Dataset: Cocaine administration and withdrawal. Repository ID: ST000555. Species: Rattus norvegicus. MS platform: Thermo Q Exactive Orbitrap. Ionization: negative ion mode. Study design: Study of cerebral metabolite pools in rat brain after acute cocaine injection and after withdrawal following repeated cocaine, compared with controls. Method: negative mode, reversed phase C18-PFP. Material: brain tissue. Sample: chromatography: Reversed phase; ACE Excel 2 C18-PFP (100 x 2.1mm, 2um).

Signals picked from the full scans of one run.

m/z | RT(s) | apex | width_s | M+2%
287.1 | 287 | 5.8e3 | 4 | -
363.2 | 288 | 1.0e4 | 4 | -
324.2 | 288 | 6.7e3 | 3 | -
227.1 | 288 | 1.5e4 | 2 | -
179.2 | 288 | 8.7e3 | 2 | -
502.3 | 288 | 7.6e3 | 3 | -
228.4 | 288 | 6.3e3 | 6 | -
372.3 | 288 | 5.8e3 | 4 | -
374.2 | 289 | 4.5e4 | 2 | -
348.0 | 289 | 2.0e4 | 2 | -
350.1 | 289 | 1.2e4 | 2 | -
988.2 | 289 | 6.0e3 | 4 | -
465.5 | 289 | 5.9e3 | 3 | -
505.8 | 289 | 2.5e4 | 3 | -
315.2 | 289 | 1.2e4 | 2 | -
209.1 | 289 | 1.1e4 | 3 | -
477.3 | 289 | 8.0e3 | 3 | -
679.4 | 289 | 5.9e3 | 3 | -
317.2 | 289 | 2.0e4 | 2 | -
981.4 | 289 | 1.8e4 | 4 | -
406.3 | 289 | 1.5e4 | 2 | -
318.3 | 289 | 7.4e3 | 4 | -
471.2 | 289 | 7.1e3 | 3 | -
823.3 | 289 | 6.1e3 | 3 | -
859.8 | 290 | 8.4e3 | 3 | -
405.3 | 290 | 7.0e3 | 2 | -
866.6 | 290 | 5.5e3 | 4 | -
345.4 | 290 | 3.4e4 | 2 | -
379.3 | 290 | 2.9e4 | 3 | -
343.5 | 290 | 1.6e4 | 2 | -
327.2 | 290 | 1.3e4 | 2 | -
172.0 | 290 | 7.9e3 | 3 | -
529.3 | 290 | 5.6e3 | 2 | -
344.5 | 291 | 2.2e4 | 2 | -
342.5 | 291 | 1.1e4 | 2 | -
861.5 | 291 | 1.9e4 | 2 | -
285.2 | 291 | 9.5e3 | 2 | -
876.6 | 291 | 6.8e3 | 6 | -
857.2 | 292 | 4.5e4 | 3 | -
335.2 | 292 | 3.1e4 | 2 | -
213.1 | 292 | 2.6e4 | 2 | -
563.3 | 292 | 2.3e4 | 2 | -
693.5 | 292 | 2.0e4 | 3 | 14
270.3 | 292 | 1.8e4 | 2 | -
441.2 | 292 | 8.8e3 | 2 | -
524.7 | 292 | 6.3e3 | 5 | -
337.3 | 292 | 2.6e4 | 2 | -
956.1 | 292 | 1.6e4 | 2 | -
585.3 | 292 | 8.6e3 | 3 | -
419.1 | 292 | 8.1e3 | 4 | -
239.2 | 292 | 8.0e3 | 3 | -
924.5 | 292 | 6.4e3 | 2 | -
687.3 | 292 | 6.3e3 | 4 | -
929.0 | 292 | 6.2e3 | 3 | -
287.2 | 293 | 4.4e4 | 3 | -
431.4 | 293 | 8.8e3 | 2 | -
505.3 | 293 | 8.8e3 | 2 | -
467.2 | 293 | 6.4e3 | 3 | -
455.4 | 293 | 2.3e4 | 2 | -
180.1 | 293 | 1.6e4 | 2 | -
383.3 | 293 | 1.3e4 | 2 | -
986.7 | 293 | 1.3e4 | 2 | -
386.3 | 293 | 9.9e3 | 2 | -
937.7 | 293 | 7.2e3 | 3 | -
481.1 | 293 | 1.7e4 | 2 | -
348.3 | 293 | 1.1e4 | 2 | -
395.2 | 293 | 9.1e3 | 3 | -
357.3 | 293 | 8.1e3 | 3 | -
502.9 | 293 | 8.0e3 | 3 | -
358.3 | 293 | 7.4e3 | 3 | -
834.7 | 293 | 6.8e3 | 2 | -
493.3 | 293 | 6.0e3 | 4 | -
806.1 | 293 | 5.5e3 | 3 | -
380.2 | 294 | 2.6e4 | 1 | -
844.3 | 294 | 1.0e4 | 4 | -
228.6 | 294 | 7.4e3 | 2 | -
627.2 | 294 | 5.7e3 | 3 | -
609.0 | 294 | 5.2e3 | 3 | -
381.2 | 294 | 3.1e4 | 2 | -
215.2 | 294 | 2.4e4 | 2 | -
187.3 | 294 | 1.8e4 | 2 | -
382.2 | 294 | 1.3e4 | 2 | -
195.1 | 294 | 1.3e4 | 2 | -
281.2 | 294 | 1.3e4 | 3 | -
307.3 | 294 | 1.2e4 | 2 | -
941.7 | 294 | 1.2e4 | 4 | -
355.2 | 294 | 1.1e4 | 5 | -
223.0 | 294 | 1.0e4 | 2 | -
889.4 | 294 | 9.3e3 | 3 | -
374.4 | 294 | 8.7e3 | 2 | -
257.2 | 294 | 8.7e3 | 2 | -
875.2 | 294 | 7.9e3 | 4 | -
303.1 | 294 | 7.3e3 | 3 | -
260.1 | 294 | 7.3e3 | 3 | -
475.3 | 294 | 6.7e3 | 3 | -
462.4 | 294 | 6.0e3 | 3 | -
520.4 | 294 | 5.9e3 | 4 | -
221.2 | 295 | 1.2e4 | 2 | -
908.8 | 295 | 6.4e3 | 2 | -
365.4 | 295 | 6.2e3 | 2 | -
